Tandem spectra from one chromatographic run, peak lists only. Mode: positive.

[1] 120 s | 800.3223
280.097 999
540.213 218
540.712 135
283.104 97
410.154 85
541.213 78
281.100 67
345.075 65
410.657 43
363.083 36

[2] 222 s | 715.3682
295.096 999
313.107 903
505.232 656
331.117 398
523.243 209
506.235 200
296.099 144
314.110 135
524.245 71
249.091 70
84.958 47
267.102 47
332.119 40
285.113 37

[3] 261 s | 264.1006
264.102 999
160.051 315
91.053 286
120.080 258
262.099 249
151.046 193

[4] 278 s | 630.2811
264.101 999
386.162 246
386.664 123
265.104 63
387.164 36

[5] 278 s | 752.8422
264.101 999
508.222 147
386.162 142
508.724 95
386.664 66
265.104 63
509.225 36

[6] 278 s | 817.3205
329.080 999
283.075 369
573.201 355
347.091 350
301.086 276
330.084 152
319.096 117
574.204 111
527.197 73
284.078 54
348.095 48
302.090 42

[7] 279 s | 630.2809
264.101 999
386.162 235
386.664 110
265.104 66

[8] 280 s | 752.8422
264.101 999
508.222 157
386.161 133
508.723 78
386.664 63
265.105 62

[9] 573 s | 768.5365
398.241 999
376.259 454
393.285 166
377.262 105
394.289 51

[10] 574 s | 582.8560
395.233 999
582.858 537
404.238 501
395.733 440
404.740 218
396.237 118
405.243 73

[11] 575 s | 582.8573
395.232 999
582.858 666
395.734 547
404.239 524
404.740 317
396.236 103
405.241 85
376.259 42
397.233 40

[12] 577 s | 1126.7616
376.259 999
751.511 275
377.263 237
752.513 144
378.266 36

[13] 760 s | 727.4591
727.457 999
164.008 148
120.965 116
563.502 51

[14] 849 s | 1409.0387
563.503 999
1409.043 382
564.507 380
704.521 115
565.508 87
705.523 53

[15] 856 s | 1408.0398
563.503 999
1408.039 407
564.506 338
704.522 105
565.509 64

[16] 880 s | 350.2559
350.257 999
295.195 510
131.001 486
313.205 284
231.143 198
112.027 192
313.271 173
95.086 134
331.214 124
149.011 117
239.237 91

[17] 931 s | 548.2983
119.085 999
531.274 161
133.064 132
263.127 93
120.088 91
397.197 56
83.048 45
135.079 42

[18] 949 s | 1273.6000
637.304 999
1273.601 457
638.308 340
581.242 138
639.312 65
582.244 42

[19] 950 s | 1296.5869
659.286 999
1296.587 422
660.289 356
977.935 157
977.435 140
978.438 81
661.294 75
1293.589 72
637.305 72
1293.088 71
1294.096 59
1294.587 54
978.938 38
638.309 33
975.455 32
659.787 31

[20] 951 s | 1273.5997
637.305 999
1273.603 667
638.309 357
581.242 161
639.312 67
582.247 43

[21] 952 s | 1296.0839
659.288 999
660.291 355
1296.089 244
977.938 126
977.436 108
978.438 78
661.294 75
637.306 32

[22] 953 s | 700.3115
659.288 999
563.504 434
660.291 357
661.294 63
95.085 51
294.279 40
109.100 38
564.507 35

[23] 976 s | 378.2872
378.287 999
131.001 958
112.028 691
341.235 614
323.227 580
341.304 279
223.047 273
359.244 233
85.099 148

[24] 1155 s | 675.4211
675.423 999
119.084 12

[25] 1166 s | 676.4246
676.426 999
419.182 21
541.351 21
263.128 20
119.084 16

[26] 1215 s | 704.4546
704.458 999
563.502 79
564.507 45
419.183 25
263.127 18

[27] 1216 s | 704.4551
704.458 999
563.503 92
564.508 46
119.085 36
702.464 28

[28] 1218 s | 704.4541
704.457 999
563.503 223
564.507 94

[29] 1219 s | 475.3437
193.016 999
475.344 847
249.079 402
150.970 203
209.012 191
194.017 186
136.954 169
152.948 158
267.089 158
211.027 149
265.074 140
166.965 131
305.141 108
283.086 104
227.025 76
250.080 73
341.305 67
195.015 64
168.943 60
268.090 55
247.064 48
182.959 47
207.031 46
223.028 45

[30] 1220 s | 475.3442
193.016 999
475.346 717
249.079 412
209.011 188
136.953 174
150.969 173
194.017 172
166.964 148
211.026 135
195.017 116
283.083 105
267.090 100
265.075 99
152.949 95
305.145 87
227.022 74
250.081 72
168.945 54

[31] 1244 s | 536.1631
281.051 999
299.061 695
147.065 570
149.044 429
73.046 375
282.051 247
503.107 230
300.062 165
326.965 161
519.138 145
536.164 128
283.048 126
344.975 125
221.084 123
415.036 98
207.032 93
504.109 91
225.042 90
148.066 85
301.058 74
265.020 70
223.065 69
167.055 68
341.017 58
520.139 57
150.045 56
505.108 54
239.094 49

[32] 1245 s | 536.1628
281.051 999
299.061 617
147.065 606
149.044 390
73.046 321
503.107 205
282.052 205
221.084 162
326.966 154
300.061 148
519.137 138
536.164 122
344.976 108
283.047 106
207.032 96
504.107 92
225.042 80
415.036 77
148.066 70
223.064 68
301.059 64
167.055 60
341.018 57
265.019 52
239.094 52
520.139 46
505.106 42
359.028 42

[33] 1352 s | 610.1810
355.069 999
610.183 807
73.046 694
221.084 594
147.065 481
266.998 447
281.051 399
285.010 370
356.070 308
239.095 281
299.061 279
149.044 265
400.986 131
222.084 131
357.067 129
267.998 122
282.052 107
286.009 81
148.066 79
418.997 77
74.048 70
283.050 68
287.008 65
326.964 62
300.061 57
207.032 53
150.044 51
344.974 46

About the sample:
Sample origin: Burkholderia
MS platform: impact
Preparation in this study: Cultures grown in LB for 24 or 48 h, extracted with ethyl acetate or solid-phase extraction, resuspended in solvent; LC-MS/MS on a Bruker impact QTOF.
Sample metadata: extract: ethyl acetate; time: 24 h; medium: LB; strain: Burkholderia dolosa AU0645
Data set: Burkholderia trimethoprim LB
